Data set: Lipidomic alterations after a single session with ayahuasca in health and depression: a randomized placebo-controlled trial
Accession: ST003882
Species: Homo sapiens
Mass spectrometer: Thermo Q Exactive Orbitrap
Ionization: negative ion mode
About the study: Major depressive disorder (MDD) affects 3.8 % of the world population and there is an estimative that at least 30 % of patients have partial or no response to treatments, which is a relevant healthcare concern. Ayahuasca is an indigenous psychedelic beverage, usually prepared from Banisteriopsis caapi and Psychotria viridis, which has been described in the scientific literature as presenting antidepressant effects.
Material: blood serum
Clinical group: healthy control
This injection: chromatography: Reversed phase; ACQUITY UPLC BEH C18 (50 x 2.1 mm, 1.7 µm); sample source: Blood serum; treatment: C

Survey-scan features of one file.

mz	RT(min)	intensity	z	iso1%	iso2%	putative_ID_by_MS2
348.9024	0.15	1.2e6	1	21	-
252.9147	0.15	6.7e5	-	-	-
426.8795	0.15	5.7e5	1	18	23
133.0142	0.17	9.0e5	-	-	-	Malic acid, C4H6O5 [M-H]-
288.9154	0.32	4.9e5	-	-	-
442.8664	0.35	2.2e6	1	23	51
520.8436	0.35	5.9e5	1	35	52
414.8707	0.35	5.4e5	1	21	-
424.8560	0.37	6.8e5	1	30	-
346.8785	0.38	2.2e6	1	19	46
412.8738	0.39	1.1e6	-	-	-
313.9308	0.44	7.9e6	-	-	-
235.9534	0.44	3.4e6	-	-	-
469.8852	0.44	9.0e5	1	29	18
393.9038	0.44	4.7e5	1	24	-
391.9081	0.50	3.1e6	1	24	-
315.9273	0.50	8.5e5	-	-	-
373.8973	0.50	6.6e5	-	-	-
295.9201	0.50	6.4e5	-	-	-
550.7688	0.50	4.2e5	-	-	-
278.0005	0.56	4.1e5	-	-	-
468.2814	0.59	1.4e6	1	33	-
355.9777	0.59	8.6e5	-	-	-
434.8610	0.59	5.3e5	-	-	-
380.0324	0.60	7.9e5	-	-	-
119.9470	0.72	1.3e6	-	-	-
142.0201	0.75	2.1e6	-	-	-
139.0070	0.75	4.3e5	-	-	-
200.9450	0.76	8.5e5	-	-	-
121.9440	0.76	5.1e5	-	-	-
116.9725	0.77	6.2e5	-	-	-
178.9631	0.77	4.5e5	-	-	-
127.0012	0.81	2.0e6	-	-	-
142.0201	0.82	2.8e6	-	-	-
141.0531	0.86	5.6e5	1	8	-
293.1758	0.87	1.6e6	1	19	-
336.9639	0.87	4.8e5	1	18	-
311.1686	0.88	1.7e6	1	20	-
297.1528	0.88	4.5e5	-	-	-
254.9610	0.89	2.2e6	-	-	-
325.1841	0.91	1.7e6	1	17	-
314.9278	0.91	1.7e6	-	-	-
374.8943	0.91	1.1e6	1	21	17
396.9305	0.91	6.3e5	1	22	-
414.8869	0.91	4.8e5	1	23	16
215.0328	0.94	2.3e6	1	6	30
242.0516	0.94	4.8e5	-	-	-
223.0199	0.97	3.5e6	1	7	-
305.0232	0.97	2.3e6	1	9	-
387.0261	0.97	7.4e5	1	12	-
381.0090	0.98	4.4e5	1	14	-
141.0169	0.99	7.3e7	1	5	1
127.0012	0.99	2.2e6	-	-	-
435.2022	1.03	7.9e6	1	25	3	C23H31O8-
411.1577	1.03	1.6e6	1	26	31
438.1767	1.03	1.1e6	1	25	-
477.2127	1.07	4.0e6	1	26	5
453.1684	1.08	5.6e5	1	21	24
141.0119	1.08	4.8e5	-	-	-
142.0201	1.10	2.8e6	-	-	-
141.0116	1.12	4.6e5	-	-	-
519.2233	1.13	7.2e5	1	27	6
127.0013	1.18	1.7e6	-	-	-
142.0201	1.21	2.7e6	1	2	8
141.0115	1.21	4.4e5	-	-	-
142.0201	1.30	2.5e6	-	-	-
473.2178	1.39	4.4e5	1	25	-
156.9907	1.41	4.9e6	1	4	6
127.0014	1.42	1.5e6	-	-	-
127.0012	1.51	1.5e6	-	-	-
448.1740	1.53	1.5e6	1	22	-
445.1993	1.53	9.2e5	1	21	-
421.1550	1.53	7.6e5	1	23	31
233.1032	1.57	5.4e5	-	-	-
127.0012	1.88	2.0e6	-	-	-
387.0261	1.91	5.7e5	1	13	-
146.9659	1.92	2.4e7	-	-	-
142.0201	1.92	2.9e6	-	-	-
127.0013	1.92	1.8e6	-	-	-
119.9470	1.92	1.3e6	-	-	-
141.0112	1.93	5.0e5	1	9	-
142.0201	2.21	1.9e6	1	2	-
127.0013	2.32	1.2e6	-	-	-
253.2173	2.42	9.8e5	1	16	-
127.0013	2.57	1.3e6	-	-	-
293.8910	2.57	4.2e5	-	-	-
119.9470	2.66	1.2e6	-	-	-
279.2329	2.92	3.3e6	1	19	2
310.9020	2.95	2.1e6	-	-	-
370.8685	2.98	9.0e5	1	29	-
292.8915	3.02	2.0e6	-	-	-
311.9015	3.02	4.3e5	-	-	-
169.9287	3.04	1.5e6	-	-	-
361.1871	3.14	1.6e6	1	17	5
301.1659	3.14	1.5e6	1	15	6
391.9081	3.18	1.0e6	-	-	-
364.8889	3.36	7.3e5	-	-	-
217.0389	3.40	7.0e5	1	11	-
456.9952	3.41	8.9e5	1	18	-
218.9991	3.41	5.4e5	-	-	-
346.8784	3.41	4.6e5	1	24	-
283.0285	3.42	2.2e6	-	-	-
238.9894	3.42	6.1e5	-	-	-
216.9919	3.42	5.6e5	-	-	-
394.9812	3.42	4.2e5	1	25	28
254.9485	3.43	2.3e6	-	-	-
208.9346	3.43	2.1e6	-	-	-
255.9485	3.43	4.5e5	-	-	-
201.0255	3.45	2.5e7	1	10	14
374.9920	3.45	3.1e6	-	-	-
187.0098	3.45	1.0e6	1	17	17
216.9942	3.45	4.4e5	-	-	-
359.0145	3.46	2.1e6	1	20	-
219.0069	3.46	8.4e5	-	-	-
236.9921	3.48	3.9e6	-	-	-
286.9119	3.48	2.4e6	-	-	-
220.9958	3.48	1.6e6	1	9	-
288.9089	3.48	1.0e6	-	-	-
256.9458	3.50	4.2e5	-	-	-
270.9260	3.51	6.8e5	-	-	-
217.0138	3.51	5.1e5	-	-	-
237.9924	3.52	5.4e5	-	-	-
313.9309	3.56	2.8e6	-	-	-
235.9535	3.63	1.3e6	-	-	-
255.2329	3.91	1.0e7	1	17	1
167.9316	3.97	4.3e6	-	-	-
209.9689	3.97	6.8e5	-	-	-
281.2485	4.33	6.4e6	1	19	1
127.0013	4.91	1.1e6	-	-	-
389.2908	5.22	1.5e6	1	23	-
695.3120	5.22	6.7e5	1	40	-
389.2909	5.44	4.0e7	1	23	3
365.2462	5.44	3.3e6	1	23	32
375.2751	5.44	8.0e5	1	22	-
112.9856	5.46	9.9e5	-	-	-
112.9856	6.39	9.0e5	-	-	-
554.3461	7.03	7.1e5	1	35	-
112.9856	7.06	7.7e5	-	-	-
417.3220	7.09	8.1e5	1	35	-	C23H45O6-
155.9469	7.09	4.5e5	-	-	-
403.3064	7.46	5.9e5	1	24	-
417.3220	7.47	2.1e7	1	25	4	C23H45O6-
393.2777	7.47	1.6e6	1	24	33
546.2589	8.01	2.3e6	1	38	-
112.9856	8.01	1.4e6	-	-	-
686.5686	8.05	6.0e5	-	-	-
683.5941	8.10	1.1e6	-	-	-
762.5849	8.13	5.1e5	-	-	-
112.9856	8.15	2.0e6	-	-	-
761.5812	8.18	1.2e6	-	-	-
519.2398	8.21	1.5e6	1	36	42
490.2507	8.22	6.2e5	-	-	-
279.2329	8.22	6.2e5	-	-	-
844.6080	8.27	5.4e5	-	-	-
468.2816	8.32	4.1e7	1	28	6
491.2434	8.33	7.7e5	-	-	-
281.2485	8.39	6.7e5	-	-	-
465.4303	8.39	4.6e5	-	-	-
437.2764	8.40	5.0e5	-	-	-
465.5708	8.44	4.8e5	1	34	-
443.2468	8.45	8.6e5	1	28	-
375.2934	8.45	5.0e5	-	-	-
311.2953	8.47	4.4e5	-	-	-
547.3126	8.48	8.2e5	-	-	-
489.2472	8.50	1.9e6	-	-	-
661.5255	8.56	1.1e6	1	48	-
465.2629	8.56	5.1e5	-	-	-
337.2359	8.56	4.9e5	-	-	-
389.3093	8.57	1.1e7	-	-	-
519.2788	8.57	4.0e6	-	-	-
531.2847	8.57	5.0e5	-	-	-
459.3279	8.58	5.8e5	-	-	-
659.5497	8.58	4.4e5	1	48	-
465.5811	8.62	4.4e5	-	-	-
390.3124	8.63	2.6e6	-	-	-
483.2636	8.63	9.3e5	-	-	-
112.9856	8.64	2.1e6	-	-	-
853.5894	8.64	7.6e5	-	-	-
684.5972	8.64	6.0e5	-	-	-
445.3530	8.65	6.6e5	1	31	-
391.3158	8.69	5.0e5	-	-	-
543.2846	8.70	2.8e6	-	-	-
493.3384	8.74	5.2e6	-	-	-
365.2663	8.74	7.3e5	-	-	-
465.0427	8.74	5.4e5	1	42	-
544.2863	8.75	1.0e6	-	-	-
690.5605	8.75	8.2e5	-	-	-
466.2817	8.75	5.3e5	-	-	-
396.3474	8.75	4.8e5	-	-	-
444.2626	8.77	2.7e6	-	-	-
543.2294	8.77	8.0e5	-	-	-
885.5500	8.77	7.6e5	1	52	-
407.2826	8.77	5.4e5	-	-	-
441.2630	8.79	2.6e7	1	27	-
689.5577	8.79	1.5e6	-	-	-
520.2818	8.79	1.2e6	-	-	-
495.3372	8.79	4.8e5	-	-	-
480.3248	8.80	4.6e5	-	-	-
693.2469	8.81	4.9e5	-	-	-
494.3414	8.82	2.0e6	-	-	-
